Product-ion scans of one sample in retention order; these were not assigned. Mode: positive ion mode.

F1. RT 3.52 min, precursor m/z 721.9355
                m/z (Th)    RelativeIntensity (%)
-------------------------------------------------
                 133.086                       14
                 181.049                        6
                 210.120                        7
                 249.160                        6
                 305.158                        6
                 393.210                        8
                 481.260                       12
                 525.296                        6
                 569.315                        5
                 570.319                        8
                 710.407                       13
                 711.418                        6
                 718.379                       11
                 718.913                       76
                 719.416                      100
                 719.916                       31
                 720.341                        7
                 720.412                       15

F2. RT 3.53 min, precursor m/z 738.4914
                m/z (Th)    RelativeIntensity (%)
-------------------------------------------------
                 131.070                       33
                 133.087                      100
                 134.089                       31
                 155.068                       34
                 181.046                       46
                 199.102                       83
                 221.137                       33
                 261.129                       37
                 437.237                       82
                 479.244                       46
                 481.259                       59
                 482.278                       31
                 696.232                       30
                 712.504                       33
                 729.942                       84
                 730.432                       59
                 730.936                       40
                 732.407                       85

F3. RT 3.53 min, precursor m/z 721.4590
                m/z (Th)    RelativeIntensity (%)
-------------------------------------------------
                 111.043                       24
                 133.086                       59
                 177.112                       16
                 181.049                       19
                 257.131                       23
                 331.174                       16
                 373.182                       17
                 463.252                       22
                 530.569                       16
                 569.314                       16
                 710.401                       35
                 710.888                       17
                 711.400                       18
                 712.403                       16
                 718.384                       29
                 718.915                       99
                 719.417                      100
                 719.915                       72

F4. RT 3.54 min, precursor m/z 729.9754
                m/z (Th)    RelativeIntensity (%)
-------------------------------------------------
                 133.085                      100
                 134.088                       49
                 136.078                       54
                 137.060                       49
                 177.110                       62
                 212.105                       38
                 221.136                       41
                 229.110                       47
                 260.098                       44
                 283.177                       62
                 658.325                       38
                 707.810                       44
                 721.408                       54
                 721.474                       46
                 721.912                       41
                 726.096                       40
                 726.216                       40
                 728.381                       54

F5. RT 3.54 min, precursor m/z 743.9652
                m/z (Th)    RelativeIntensity (%)
-------------------------------------------------
                 177.117                        7
                 263.170                        6
                 305.158                        9
                 349.194                        6
                 393.208                       10
                 481.269                       13
                 482.274                        6
                 525.294                        7
                 570.316                        6
                 732.424                       13
                 732.911                       16
                 733.423                        6
                 740.402                       14
                 740.456                        7
                 740.926                      100
                 741.432                       96
                 741.928                       43
                 742.428                       15

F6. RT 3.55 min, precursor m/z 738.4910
                m/z (Th)    RelativeIntensity (%)
-------------------------------------------------
                 133.086                       98
                 177.110                       42
                 239.153                       33
                 283.173                       27
                 305.152                       38
                 349.182                       59
                 371.223                       27
                 393.209                       58
                 453.187                       27
                 481.273                       33
                 503.952                       27
                 525.298                       42
                 721.430                       29
                 729.932                      100
                 730.437                       57
                 730.945                       54
                 732.411                       62
                 733.415                       28

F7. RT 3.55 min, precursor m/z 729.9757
                m/z (Th)    RelativeIntensity (%)
-------------------------------------------------
                 107.078                       44
                 129.101                       56
                 133.088                       76
                 136.079                      100
                 139.075                       46
                 177.108                       48
                 183.111                       51
                 217.103                       64
                 337.108                       46
                 371.236                       51
                 437.234                       65
                 509.286                       43
                 526.332                       43
                 631.267                       62
                 712.164                       49
                 721.415                       59
                 721.923                       57
                 728.392                       56

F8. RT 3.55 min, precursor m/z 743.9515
                m/z (Th)    RelativeIntensity (%)
-------------------------------------------------
                 133.087                       11
                 261.135                        6
                 305.154                       13
                 393.211                        7
                 394.200                        6
                 437.237                       12
                 481.260                       10
                 483.775                        6
                 525.289                        9
                 690.436                        6
                 730.243                        6
                 732.433                        6
                 732.912                        6
                 740.387                        6
                 740.926                      100
                 741.427                       63
                 741.926                       35
                 742.430                       18

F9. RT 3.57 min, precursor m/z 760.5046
                m/z (Th)    RelativeIntensity (%)
-------------------------------------------------
                 133.087                       61
                 181.049                       84
                 199.059                       33
                 205.086                       25
                 217.100                       29
                 265.164                       21
                 305.155                       24
                 327.201                       21
                 331.171                       24
                 343.101                      100
                 401.160                       34
                 481.256                       28
                 569.314                       29
                 741.382                       22
                 751.951                       52
                 752.450                       45
                 752.952                       28
                 754.928                       28

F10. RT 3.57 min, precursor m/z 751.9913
                m/z (Th)    RelativeIntensity (%)
-------------------------------------------------
                 120.081                       68
                 129.100                      100
                 133.087                       98
                 137.059                       80
                 155.069                       83
                 178.112                      100
                 239.144                       70
                 260.105                       63
                 261.130                      100
                 307.175                       65
                 371.230                       80
                 427.219                       98
                 435.233                       88
                 526.113                       70
                 569.319                       75
                 637.370                       65
                 655.125                       65
                 750.362                       75

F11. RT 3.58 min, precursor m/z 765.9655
                m/z (Th)    RelativeIntensity (%)
-------------------------------------------------
                 129.100                       11
                 133.086                       12
                 181.050                        7
                 217.083                        7
                 240.100                        9
                 243.128                        6
                 343.101                       12
                 344.111                        8
                 393.214                       17
                 402.173                        6
                 526.294                        8
                 658.388                        8
                 754.425                       17
                 762.409                       11
                 762.935                      100
                 763.442                       88
                 763.942                       36
                 764.445                       19

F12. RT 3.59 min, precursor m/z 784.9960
                m/z (Th)    RelativeIntensity (%)
-------------------------------------------------
                 133.086                       41
                 261.131                        8
                 287.147                        7
                 365.087                       11
                 437.232                        8
                 481.262                       16
                 482.267                        7
                 488.223                        8
                 519.253                        7
                 525.285                        9
                 773.959                       16
                 774.460                       11
                 776.438                       12
                 776.956                       14
                 782.475                      100
                 782.974                       90
                 783.250                       49
                 783.488                       37

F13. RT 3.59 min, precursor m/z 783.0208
                m/z (Th)    RelativeIntensity (%)
-------------------------------------------------
                  89.062                       63
                 129.072                       77
                 131.073                       62
                 133.084                       85
                 137.064                       71
                 177.110                       65
                 199.098                       71
                 269.144                       79
                 283.177                       62
                 305.159                       67
                 393.210                      100
                 437.235                       71
                 481.267                       77
                 525.286                       62
                 526.293                       60
                 569.310                       79
                 774.971                       71
                 776.439                       65

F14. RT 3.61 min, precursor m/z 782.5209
                m/z (Th)    RelativeIntensity (%)
-------------------------------------------------
                 133.086                       88
                 221.083                       29
                 278.145                       27
                 283.175                       31
                 365.134                      100
                 365.189                       50
                 366.144                       59
                 367.207                       28
                 371.227                       25
                 439.230                       36
                 527.295                       39
                 569.314                       33
                 591.299                       26
                 773.974                       27
                 774.442                       42
                 774.967                       28
                 777.095                       31
                 780.392                       33

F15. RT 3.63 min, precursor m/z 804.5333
                m/z (Th)    RelativeIntensity (%)
-------------------------------------------------
                 120.081                       29
                 131.070                       60
                 133.086                      100
                 144.083                       29
                 177.115                       26
                 184.070                       26
                 188.105                       25
                 217.121                       42
                 243.140                       29
                 331.185                       29
                 393.209                       33
                 400.043                       25
                 435.221                       29
                 456.281                       25
                 569.322                       28
                 573.347                       31
                 578.347                       31
                 654.332                       27

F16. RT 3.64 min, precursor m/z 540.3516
                m/z (Th)    RelativeIntensity (%)
-------------------------------------------------
                 133.085                       62
                 177.111                      100
                 239.148                       47
                 309.194                       49
                 358.215                       67
                 363.878                       60
                 371.230                       40
                 401.908                       62
                 402.237                       47
                 415.251                       61
                 460.282                       46
                 507.289                       47
                 525.645                       54
                 530.993                       54
                 536.654                       41
                 536.994                       44
                 537.337                       47
                 538.314                       47

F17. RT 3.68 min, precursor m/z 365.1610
                m/z (Th)    RelativeIntensity (%)
-------------------------------------------------
                 190.093                       75
                 203.129                       68
                 206.081                       75
                 220.079                       79
                 243.097                       71
                 245.122                       93
                 249.091                      100
                 265.973                       89
                 267.152                       75
                 275.156                       75
                 281.167                       68
                 335.243                       75
                 347.182                       68
                 363.170                       61
                 363.211                       75

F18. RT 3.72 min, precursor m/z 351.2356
                m/z (Th)    RelativeIntensity (%)
-------------------------------------------------
                 109.062                       48
                 127.106                       50
                 145.100                       48
                 151.033                       57
                 163.073                       48
                 170.072                       48
                 171.116                       48
                 190.131                       52
                 223.104                       52
                 227.131                       57
                 252.009                       60
                 277.095                       52
                 306.079                       50
                 312.070                       55
                 326.198                       52
                 349.157                       67
                 349.196                      100
                 349.230                       52

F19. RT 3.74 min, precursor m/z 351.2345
                m/z (Th)    RelativeIntensity (%)
-------------------------------------------------
                 127.041                       28
                 183.106                       66
                 191.111                       34
                 205.084                       28
                 217.076                       32
                 244.127                       28
                 255.132                       28
                 287.163                       29
                 321.165                       28
                 328.114                       32
                 333.212                       38
                 349.161                       24
                 349.197                      100

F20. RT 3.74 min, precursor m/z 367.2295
                m/z (Th)    RelativeIntensity (%)
-------------------------------------------------
                 105.083                        9
                 132.959                        6
                 166.062                        8
                 167.039                        7
                 195.100                       12
                 196.104                        7
                 215.141                        9
                 221.104                        8
                 233.075                        7
                 239.087                        6
                 240.947                        8
                 247.068                        7
                 259.182                        7
                 307.155                        7
                 352.179                        8
                 365.134                      100
                 365.198                       19
                 365.236                       11

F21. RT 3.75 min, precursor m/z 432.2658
                m/z (Th)    RelativeIntensity (%)
-------------------------------------------------
                 123.052                       42
                 124.024                       38
                 139.112                       83
                 151.111                       40
                 155.103                       62
                 156.111                       43
                 173.117                       80
                 174.120                       43
                 263.115                       43
                 264.096                       40
                 273.115                       45
                 293.214                       62
                 294.222                       72
                 304.120                       40
                 311.218                       55
                 399.216                       40
                 414.226                      100
                 429.800                       50

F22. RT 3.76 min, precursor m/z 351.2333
                m/z (Th)    RelativeIntensity (%)
-------------------------------------------------
                 123.079                       29
                 133.099                       30
                 139.108                       30
                 152.967                       33
                 167.103                       29
                 173.130                       32
                 200.148                       30
                 210.091                       30
                 243.032                       38
                 281.194                       32
                 303.185                       32
                 315.193                       33
                 317.201                       30
                 331.225                       83
                 332.229                       45
                 334.236                       35
                 349.164                       56
                 349.198                      100

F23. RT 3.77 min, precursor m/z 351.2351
                m/z (Th)    RelativeIntensity (%)
-------------------------------------------------
                 103.073                       44
                 154.093                       38
                 171.105                       42
                 188.086                       42
                 191.142                       40
                 211.135                       55
                 217.084                       40
                 239.139                       38
                 246.150                       40
                 286.934                       38
                 299.193                       38
                 303.185                       42
                 307.148                       40
                 322.213                       40
                 324.662                       40
                 331.230                      100
                 333.241                       40
                 349.200                       76

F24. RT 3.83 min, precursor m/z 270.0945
                m/z (Th)    RelativeIntensity (%)
-------------------------------------------------
                 103.053                        8
                 107.036                        8
                 110.061                        8
                 123.010                        9
                 137.999                        8
                 148.011                        9
                 164.013                        7
                 169.031                        8
                 178.046                       30
                 179.048                        7
                 196.042                       23
                 202.187                        8
                 224.037                      100
                 225.041                       17
                 226.031                       12
                 251.198                        8
                 253.146                       11
                 266.888                        8

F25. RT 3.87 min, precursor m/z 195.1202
                m/z (Th)    RelativeIntensity (%)
-------------------------------------------------
                 105.033                      100
                 105.077                        4
                 106.038                        8
                 107.041                        4
                 109.061                        3
                 123.043                       23
                 123.114                        3
                 124.051                        5
                 125.035                        3
                 136.118                        3
                 175.148                        3
                 177.088                        8
                 191.103                        4
                 193.156                        4

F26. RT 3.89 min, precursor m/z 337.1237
                m/z (Th)    RelativeIntensity (%)
-------------------------------------------------
                  94.956                       28
                 105.033                       62
                 148.115                       28
                 151.097                       31
                 177.089                       24
                 193.192                       26
                 197.019                       32
                 199.994                       27
                 222.116                       24
                 239.981                       33
                 253.991                       27
                 275.079                       29
                 285.038                       31
                 295.026                       61
                 297.074                       51
                 321.158                       27
                 335.184                       60
                 335.216                      100

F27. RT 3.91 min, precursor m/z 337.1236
                m/z (Th)    RelativeIntensity (%)
-------------------------------------------------
                 114.057                       33
                 141.111                       30
                 179.145                       30
                 189.066                       32
                 222.090                       33
                 223.172                       37
                 263.199                       30
                 277.175                       30
                 279.053                       35
                 279.159                       27
                 295.027                       32
                 297.065                       30
                 303.182                       35
                 335.178                      100
                 335.216                       95

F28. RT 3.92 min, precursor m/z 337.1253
                m/z (Th)    RelativeIntensity (%)
-------------------------------------------------
                 145.104                       44
                 150.982                       44
                 196.043                       50
                 221.163                       42
                 257.109                       40
                 275.195                       44
                 279.015                       40
                 298.077                       46
                 318.211                       46
                 319.158                       42
                 321.122                       44
                 335.141                       35
                 335.183                      100
                 335.210                       87

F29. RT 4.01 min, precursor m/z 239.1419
                m/z (Th)    RelativeIntensity (%)
-------------------------------------------------
                  98.973                        2
                 105.006                        2
                 105.033                       40
                 106.036                        6
                 117.088                        3
                 123.043                        3
                 136.118                        2
                 142.045                        1
                 162.975                        2
                 163.075                      100
                 164.079                       19
                 165.013                        1
                 175.081                        2
                 191.928                        1
                 197.158                        2
                 217.108                        2
                 229.101                        2
                 237.109                        5

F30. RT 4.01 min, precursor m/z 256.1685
                m/z (Th)    RelativeIntensity (%)
-------------------------------------------------
                 105.033                       44
                 106.033                        5
                 125.134                        5
                 135.116                        4
                 147.077                        4
                 147.116                       10
                 149.145                        4
                 159.141                        5
                 161.131                        4
                 163.075                      100
                 164.079                       15
                 184.164                        5
                 187.139                        4
                 195.140                        4
                 198.218                        5
                 215.202                        6
                 227.089                        5
                 239.129                        8

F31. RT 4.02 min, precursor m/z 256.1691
                m/z (Th)    RelativeIntensity (%)
-------------------------------------------------
                  95.047                        3
                 105.033                       29
                 106.034                        3
                 109.099                        4
                 117.094                        4
                 121.100                        2
                 123.045                        3
                 133.110                        3
                 135.115                        5
                 148.127                        4
                 153.127                        3
                 162.961                        3
                 163.075                      100
                 164.079                       16
                 215.088                        4
                 239.127                        9
                 241.145                        4
                 245.091                        4

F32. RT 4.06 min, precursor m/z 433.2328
                m/z (Th)    RelativeIntensity (%)
-------------------------------------------------
                  99.042                       46
                 100.052                       22
                 101.063                       22
                 111.044                       36
                 113.059                       43
                 127.075                       43
                 128.076                       21
                 137.057                       21
                 155.070                      100
                 155.104                       21
                 169.088                       21
                 217.106                       40
                 243.117                       25
                 245.145                       34
                 345.164                       27
                 389.178                       56
                 412.974                       23
                 430.304                       29

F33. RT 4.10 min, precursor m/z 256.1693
                m/z (Th)    RelativeIntensity (%)
-------------------------------------------------
                 105.034                       28
                 106.036                        4
                 107.090                        2
                 117.091                        9
                 118.098                        2
                 123.044                        2
                 135.113                        2
                 143.021                        2
                 147.120                        2
                 163.075                      100
                 164.078                       16
                 167.143                        2
                 179.003                        3
                 181.155                        2
                 197.082                        4
                 239.129                       11
                 240.130                        2
                 240.216                        2

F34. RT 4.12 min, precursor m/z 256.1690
                m/z (Th)    RelativeIntensity (%)
-------------------------------------------------
                 105.033                       24
                 105.057                        7
                 107.090                        6
                 116.064                        7
                 117.091                       17
                 118.097                        6
                 123.041                        7
                 131.952                        7
                 163.075                      100
                 164.076                       20
                 164.148                        7
                 179.843                        7
                 197.083                        7
                 210.093                        7
                 219.166                        7
                 237.237                        7
                 237.948                        7
                 239.128                       10

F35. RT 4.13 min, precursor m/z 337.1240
                m/z (Th)    RelativeIntensity (%)
-------------------------------------------------
                  92.061                       42
                 173.130                       31
                 182.965                       32
                 220.085                       42
                 233.996                       31
                 245.172                       37
                 272.153                       32
                 273.085                       32
                 297.071                       31
                 320.225                       31
                 321.207                       31
                 335.190                       45
                 335.218                      100

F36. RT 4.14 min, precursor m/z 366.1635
                m/z (Th)    RelativeIntensity (%)
-------------------------------------------------
                 150.143                       91
                 168.107                       86
                 186.109                      100
                 192.891                       91
                 199.148                       91
                 235.202                       86
                 315.207                       86
                 327.234                       77
                 329.206                       64
                 329.264                       91
                 332.261                       86
                 349.189                       91
                 351.211                       86
                 351.254                       91
                 364.174                       95

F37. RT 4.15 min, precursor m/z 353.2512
                m/z (Th)    RelativeIntensity (%)
-------------------------------------------------
                  91.054                       19
                 125.061                       21
                 127.108                       17
                 135.081                       19
                 137.096                       17
                 148.081                       21
                 165.067                       17
                 217.119                       17
                 239.130                       17
                 275.159                       18
                 279.231                       17
                 292.076                       17
                 293.170                       19
                 295.224                       17
                 335.236                       21
                 338.166                       17
                 350.238                       17
                 351.212                      100

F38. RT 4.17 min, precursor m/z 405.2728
                m/z (Th)    RelativeIntensity (%)
-------------------------------------------------
                 125.095                        9
                 149.063                        7
                 171.102                        8
                 189.112                       11
                 190.077                        6
                 191.067                        6
                 199.136                       13
                 215.173                        5
                 217.144                       25
                 227.124                       24
                 245.137                       16
                 313.203                        6
                 356.900                        6
                 369.230                       18
                 370.228                       10
                 387.237                      100
                 388.242                       22
                 389.238                       10

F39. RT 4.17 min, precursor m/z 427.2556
                m/z (Th)    RelativeIntensity (%)
-------------------------------------------------
                 139.014                       33
                 179.987                       32
                 203.064                       30
                 207.122                       32
                 217.143                       32
                 295.128                       30
                 295.190                       38
                 305.134                       33
                 369.199                       32
                 377.226                       21
                 406.715                       30
                 409.300                       30
                 425.206                       29
                 425.250                      100

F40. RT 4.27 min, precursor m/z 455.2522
                m/z (Th)    RelativeIntensity (%)
-------------------------------------------------
                 105.032                       40
                 165.123                       43
                 199.960                       40
                 211.152                       49
                 232.083                       43
                 239.126                      100
                 241.089                       43
                 255.162                       43
                 264.073                       47
                 285.283                       45
                 325.010                       45
                 399.101                       47
                 407.220                       47
                 416.147                       53
                 417.238                       43
                 421.257                       66
                 449.141                       53
                 453.208                       40

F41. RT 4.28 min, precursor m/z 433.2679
                m/z (Th)    RelativeIntensity (%)
-------------------------------------------------
                  97.100                        6
                 125.097                        7
                 149.065                        5
                 171.099                        8
                 189.109                        5
                 227.126                       28
                 228.128                        7
                 245.139                      100
                 246.142                       16
                 247.147                        7
                 295.201                        4
                 397.220                       21
                 398.223                        5
                 399.239                        4
                 415.232                       67
                 416.236                       10
                 431.201                        5
                 431.241                       14

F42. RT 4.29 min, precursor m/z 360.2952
                m/z (Th)    RelativeIntensity (%)
-------------------------------------------------
                  97.105                       24
                 105.033                       28
                 125.096                       21
                 145.054                       17
                 153.092                       20
                 162.976                       18
                 163.074                      100
                 173.098                       20
                 195.106                       17
                 215.012                       20
                 223.199                       17
                 236.099                       22
                 283.176                       21
                 294.275                       18
                 301.199                       29
                 323.181                       23
                 324.292                       36
                 342.310                       17

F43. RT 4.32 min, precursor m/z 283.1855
                m/z (Th)    RelativeIntensity (%)
-------------------------------------------------
                  97.103                        4
                 103.076                        5
                 107.049                      100
                 108.054                        5
                 111.118                        4
                 121.065                       10
                 121.101                        4
                 133.065                       16
                 148.084                        4
                 149.060                        4
                 153.095                        4
                 153.127                        7
                 160.992                        4
                 175.108                        4
                 189.126                       17
                 239.087                        4
                 243.233                        4
                 265.256                        5

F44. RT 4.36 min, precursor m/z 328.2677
                m/z (Th)    RelativeIntensity (%)
-------------------------------------------------
                 111.114                        7
                 119.087                       10
                 143.109                        9
                 144.102                        8
                 149.057                       11
                 161.098                       11
                 167.143                       20
                 173.062                        9
                 185.151                        9
                 195.137                        8
                 219.089                        8
                 260.124                        9
                 269.175                      100
                 270.178                       27
                 275.205                        8
                 285.276                       20
                 286.284                        8
                 293.212                       10

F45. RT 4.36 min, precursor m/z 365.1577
                m/z (Th)    RelativeIntensity (%)
-------------------------------------------------
                 109.068                       32
                 124.115                       39
                 135.081                       35
                 182.109                       34
                 195.106                       37
                 201.162                       37
                 203.084                       32
                 215.001                       35
                 219.048                       34
                 220.989                       31
                 231.152                       37
                 233.115                       35
                 243.106                       34
                 251.119                       34
                 282.162                       31
                 323.167                       44
                 348.198                       52
                 363.203                      100

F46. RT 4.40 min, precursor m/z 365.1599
                m/z (Th)    RelativeIntensity (%)
-------------------------------------------------
                 105.032                       52
                 127.110                       55
                 165.088                       70
                 169.119                       48
                 177.166                       70
                 203.143                       50
                 211.063                       48
                 233.160                       52
                 243.097                       48
                 286.284                       50
                 289.195                       60
                 302.182                       58
                 311.236                       68
                 329.174                       50
                 363.176                      100
                 363.208                       93

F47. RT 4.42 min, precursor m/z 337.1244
                m/z (Th)    RelativeIntensity (%)
-------------------------------------------------
                 147.118                       79
                 151.111                       76
                 207.101                       76
                 259.064                       83
                 260.113                       62
                 266.028                       66
                 320.164                       79
                 335.188                       52
                 335.214                      100

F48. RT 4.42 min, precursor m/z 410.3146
                m/z (Th)    RelativeIntensity (%)
-------------------------------------------------
                 105.030                       38
                 157.098                       37
                 161.093                       40
                 211.066                       42
                 217.996                       37
                 219.092                       38
                 231.173                       37
                 244.966                       44
                 248.122                       37
                 249.148                       38
                 249.187                       69
                 250.187                       37
                 277.115                       38
                 345.194                      100
                 349.193                       37
                 353.075                       38
                 363.199                       65
                 373.206                       44

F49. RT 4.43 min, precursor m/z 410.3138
                m/z (Th)    RelativeIntensity (%)
-------------------------------------------------
                 125.096                       86
                 127.074                       86
                 173.007                       66
                 211.173                       66
                 239.087                       72
                 249.184                       59
                 259.102                       66
                 311.182                       83
                 317.148                       83
                 319.240                       79
                 341.157                       59
                 345.190                       59
                 346.201                       79
                 363.203                      100
                 375.256                       72
                 377.211                       59
                 390.279                       55
                 391.250                       79

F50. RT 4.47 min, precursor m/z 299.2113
                m/z (Th)    RelativeIntensity (%)
-------------------------------------------------
                 106.063                        9
                 109.104                       15
                 115.059                        7
                 123.069                        5
                 123.113                        5
                 161.093                        6
                 182.114                        6
                 183.172                       12
                 200.197                        8
                 236.237                       19
                 248.234                       18
                 257.245                       12
                 264.229                       13
                 265.073                        5
                 266.248                      100
                 267.090                        6
                 275.251                        5
                 284.256                       11

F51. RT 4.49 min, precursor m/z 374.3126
                m/z (Th)    RelativeIntensity (%)
-------------------------------------------------
                 108.086                       84
                 111.079                      100
                 111.870                       68
                 121.064                       65
                 124.058                       68
                 134.968                       71
                 145.049                       68
                 153.092                       68
                 159.091                       94
                 195.117                       65
                 251.157                       71
                 297.198                       65
                 320.100                       84
                 321.179                       65
                 321.211                       77
                 357.237                       94
                 358.185                       65
                 372.292                       81

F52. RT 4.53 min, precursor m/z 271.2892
                m/z (Th)    RelativeIntensity (%)
-------------------------------------------------
                  89.058                        7
                 105.073                        7
                 121.991                        7
                 135.118                        8
                 142.076                        7
                 154.036                        7
                 155.037                        7
                 161.131                       12
                 201.164                       13
                 227.173                        7
                 233.197                        8
                 240.232                      100
                 241.233                       17
                 243.184                        7
                 254.247                       34
                 255.213                       19
                 255.248                       13
                 256.215                        8

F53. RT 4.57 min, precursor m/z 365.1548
                m/z (Th)    RelativeIntensity (%)
-------------------------------------------------
                 113.097                       63
                 131.090                       87
                 159.884                       63
                 164.082                       67
                 195.098                       63
                 208.078                       90
                 226.054                       83
                 243.104                       57
                 266.028                       67
                 286.008                       70
                 345.137                       77
                 359.236                       90
                 363.175                      100

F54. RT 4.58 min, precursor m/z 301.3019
                m/z (Th)    RelativeIntensity (%)
-------------------------------------------------
                 107.049                        7
                 125.092                        7
                 127.112                        8
                 160.111                        7
                 184.140                       10
                 184.178                        7
                 223.166                        7
                 240.232                      100
                 241.237                       29
                 242.238                        6
                 243.066                        7
                 249.188                       11
                 262.077                        7
                 262.145                        9
                 263.208                        8
                 267.174                        7
                 269.167                        7
                 282.208                        8

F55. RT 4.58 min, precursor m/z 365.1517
                m/z (Th)    RelativeIntensity (%)
-------------------------------------------------
                 110.072                       64
                 122.103                       58
                 161.086                       53
                 183.078                       53
                 231.143                       67
                 238.110                       56
                 243.094                      100
                 248.060                       58
                 293.191                       56
                 309.273                       53
                 323.263                       61
                 351.209                       64
                 363.178                       44
                 363.215                       39

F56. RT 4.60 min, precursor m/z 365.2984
                m/z (Th)    RelativeIntensity (%)
-------------------------------------------------
                 110.071                        8
                 126.051                       18
                 194.138                        8
                 195.103                        8
                 197.119                        8
                 240.230                       13
                 262.213                       73
                 263.163                        9
                 263.214                       12
                 267.194                        7
                 307.272                      100
                 308.089                        7
                 308.271                        8
                 362.764                        7
                 363.207                       11
                 363.240                       15
                 363.275                        8
                 363.330                       19

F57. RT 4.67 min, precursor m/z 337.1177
                m/z (Th)    RelativeIntensity (%)
-------------------------------------------------
                 107.049                       40
                 143.999                       36
                 151.096                       44
                 155.069                       40
                 177.160                       36
                 202.009                       35
                 211.100                       36
                 213.191                       40
                 221.116                       35
                 248.975                       35
                 283.154                       36
                 297.171                       44
                 298.008                       36
                 318.221                       35
                 335.218                      100
                 335.296                       35

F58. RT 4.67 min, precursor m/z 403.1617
                m/z (Th)    RelativeIntensity (%)
-------------------------------------------------
                 137.026                       54
                 149.138                       50
                 163.076                       85
                 183.027                       63
                 189.083                       50
                 212.024                       60
                 257.084                       52
                 258.054                       69
                 259.054                       63
                 285.038                       58
                 299.058                       46
                 301.072                       71
                 313.068                       60
                 327.081                       50
                 330.077                       63
                 358.067                       56
                 373.090                      100
                 388.112                       50

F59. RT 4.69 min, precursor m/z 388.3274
                m/z (Th)    RelativeIntensity (%)
-------------------------------------------------
                 107.086                      100
                 144.112                       56
                 145.051                       49
                 149.027                       39
                 151.001                       46
                 223.131                       46
                 227.101                       51
                 231.212                       49
                 254.108                       56
                 277.155                       51
                 317.697                       46
                 323.170                       61
                 342.280                       54
                 351.228                       56
                 369.107                       46
                 386.288                       66
                 386.363                       51

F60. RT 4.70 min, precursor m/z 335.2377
                m/z (Th)    RelativeIntensity (%)
-------------------------------------------------
                 127.074                       68
                 131.090                       65
                 146.114                       90
                 149.061                       90
                 150.062                       61
                 165.018                       61
                 273.131                       77
                 303.067                      100
                 304.144                       74
                 317.207                       55
                 333.175                       55
                 333.199                       58

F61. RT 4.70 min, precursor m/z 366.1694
                m/z (Th)    RelativeIntensity (%)
-------------------------------------------------
                 110.073                       69
                 116.079                      100
                 119.834                       69
                 161.058                       66
                 176.114                       86
                 185.061                       66
                 227.059                       79
                 243.096                       69
                 251.025                       86
                 280.098                       97
                 281.051                       66
                 321.047                       69
                 363.173                       69

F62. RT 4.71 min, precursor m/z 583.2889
                m/z (Th)    RelativeIntensity (%)
-------------------------------------------------
                 209.107                       45
                 212.091                       25
                 225.093                       25
                 228.100                       20
                 237.095                       37
                 238.110                       28
                 239.112                       28
                 269.126                       44
                 277.100                       20
                 297.124                      100
                 298.125                       42
                 302.135                       19
                 406.186                       18
                 435.196                       20
                 436.195                       21
                 449.189                       25
                 465.229                       29
                 581.366                       20

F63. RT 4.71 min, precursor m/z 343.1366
                m/z (Th)    RelativeIntensity (%)
-------------------------------------------------
                  93.070                       18
                 105.033                       38
                 133.094                       12
                 153.016                       23
                 163.075                      100
                 164.079                       16
                 182.098                       10
                 223.142                       12
                 240.232                       53
                 241.237                       22
                 257.080                       11
                 266.061                       15
                 271.059                       17
                 279.061                       10
                 299.083                       14
                 307.195                       11
                 327.290                       11
                 341.196                       14

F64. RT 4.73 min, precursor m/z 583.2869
                m/z (Th)    RelativeIntensity (%)
-------------------------------------------------
                 155.096                       29
                 184.099                       26
                 210.114                       34
                 211.103                       29
                 245.147                       28
                 251.119                       64
                 252.128                       52
                 255.114                       26
                 269.127                       28
                 297.125                      100
                 318.108                       27
                 351.213                       29
                 383.107                       29
                 390.151                       28
                 408.208                       26
                 411.178                       28
                 454.174                       28
                 580.355                       29

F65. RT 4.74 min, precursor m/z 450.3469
                m/z (Th)    RelativeIntensity (%)
-------------------------------------------------
                 119.085                        9
                 145.098                       10
                 147.114                       11
                 149.133                        9
                 159.115                        9
                 189.167                        7
                 201.162                        8
                 239.184                        9
                 246.144                        8
                 254.203                       11
                 337.018                        9
                 339.268                       11
                 393.088                       15
                 413.254                        9
                 414.299                      100
                 415.303                       25
                 432.309                       31
                 434.312                        8

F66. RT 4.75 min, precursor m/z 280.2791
                m/z (Th)    RelativeIntensity (%)
-------------------------------------------------
                 101.952                       46
                 105.032                       43
                 123.072                       46
                 125.136                       54
                 135.123                       61
                 137.059                       46
                 147.115                       43
                 167.085                       50
                 195.910                       72
                 215.100                       50
                 218.199                       48
                 219.119                       43
                 238.147                       54
                 250.250                       83
                 263.170                       46
                 263.234                       50
                 278.184                       65
                 278.247                      100

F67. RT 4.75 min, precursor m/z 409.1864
                m/z (Th)    RelativeIntensity (%)
-------------------------------------------------
                 223.134                       63
                 225.095                       57
                 276.047                       54
                 277.215                       57
                 307.158                       54
                 377.221                       51
                 388.093                       57
                 407.242                      100

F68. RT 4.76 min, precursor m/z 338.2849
                m/z (Th)    RelativeIntensity (%)
-------------------------------------------------
                 119.084                       80
                 132.100                       93
                 178.999                       63
                 219.767                       63
                 223.172                       80
                 252.002                       73
                 261.183                      100
                 331.229                       67
                 336.052                       73
                 336.191                       80

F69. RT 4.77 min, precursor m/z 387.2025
                m/z (Th)    RelativeIntensity (%)
-------------------------------------------------
                 104.054                       13
                 105.070                      100
                 106.068                       16
                 121.064                       39
                 129.052                       17
                 145.049                       19
                 147.060                       22
                 176.154                       14
                 178.125                       13
                 191.975                       17
                 267.122                       16
                 307.186                       13
                 312.221                       15
                 333.246                       12
                 345.192                       15
                 385.213                       10
                 385.270                       14

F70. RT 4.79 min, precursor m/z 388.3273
                m/z (Th)    RelativeIntensity (%)
-------------------------------------------------
                 107.084                       74
                 183.132                       68
                 191.177                       74
                 229.137                       48
                 243.122                       61
                 276.777                      100
                 305.182                       87
                 310.040                       68
                 311.223                       55
                 326.158                       74
                 328.939                       77
                 346.975                       61
                 379.133                       74
                 386.129                       65
                 386.297                       71
                 386.348                       65

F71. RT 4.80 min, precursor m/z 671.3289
                m/z (Th)    RelativeIntensity (%)
-------------------------------------------------
                 146.095                      100
                 158.082                       61
                 166.013                       67
                 171.139                       58
                 177.116                       61
                 203.067                       61
                 266.152                       64
                 284.166                       70
                 307.228                       88
                 337.103                       61
                 344.214                       70
                 354.683                       88
                 360.696                       67
                 475.758                       64
                 664.399                       61
                 668.344                       79
                 669.286                       79
                 669.373                       82

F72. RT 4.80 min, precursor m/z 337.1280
                m/z (Th)    RelativeIntensity (%)
-------------------------------------------------
                 116.068                       66
                 123.114                       66
                 127.074                       59
                 151.111                       66
                 167.114                       59
                 196.132                       66
                 239.970                       69
                 247.162                       66
                 269.014                       63
                 275.166                       63
                 279.061                       69
                 280.211                       63
                 281.217                       69
                 301.211                       56
                 314.142                       59
                 335.139                       66
                 335.183                       53
                 335.218                      100

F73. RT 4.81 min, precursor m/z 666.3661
                m/z (Th)    RelativeIntensity (%)
-------------------------------------------------
                  95.086                       30
                 111.042                       44
                 112.049                       31
                 127.079                       38
                 129.101                       27
                 137.022                       26
                 137.058                       31
                 155.069                       99
                 173.081                       43
                 217.106                       34
                 357.099                       26
                 381.148                       24
                 435.926                       26
                 451.242                       24
                 546.835                       27
                 649.302                      100
                 650.310                       87
                 651.321                       54

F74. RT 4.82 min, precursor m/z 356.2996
                m/z (Th)    RelativeIntensity (%)
-------------------------------------------------
                 109.066                        5
                 109.101                        6
                 113.068                        6
                 114.106                        6
                 123.125                        5
                 159.079                        5
                 163.074                        6
                 195.171                       14
                 213.185                       16
                 236.212                        5
                 239.124                        5
                 291.227                        6
                 297.207                      100
                 298.209                       20
                 309.840                        5
                 321.210                        6
                 322.238                        9
                 338.129                        6

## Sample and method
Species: Homo sapiens
MS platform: maXis
Preparation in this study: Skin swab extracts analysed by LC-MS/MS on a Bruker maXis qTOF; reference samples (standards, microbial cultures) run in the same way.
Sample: material: skin swab
Title: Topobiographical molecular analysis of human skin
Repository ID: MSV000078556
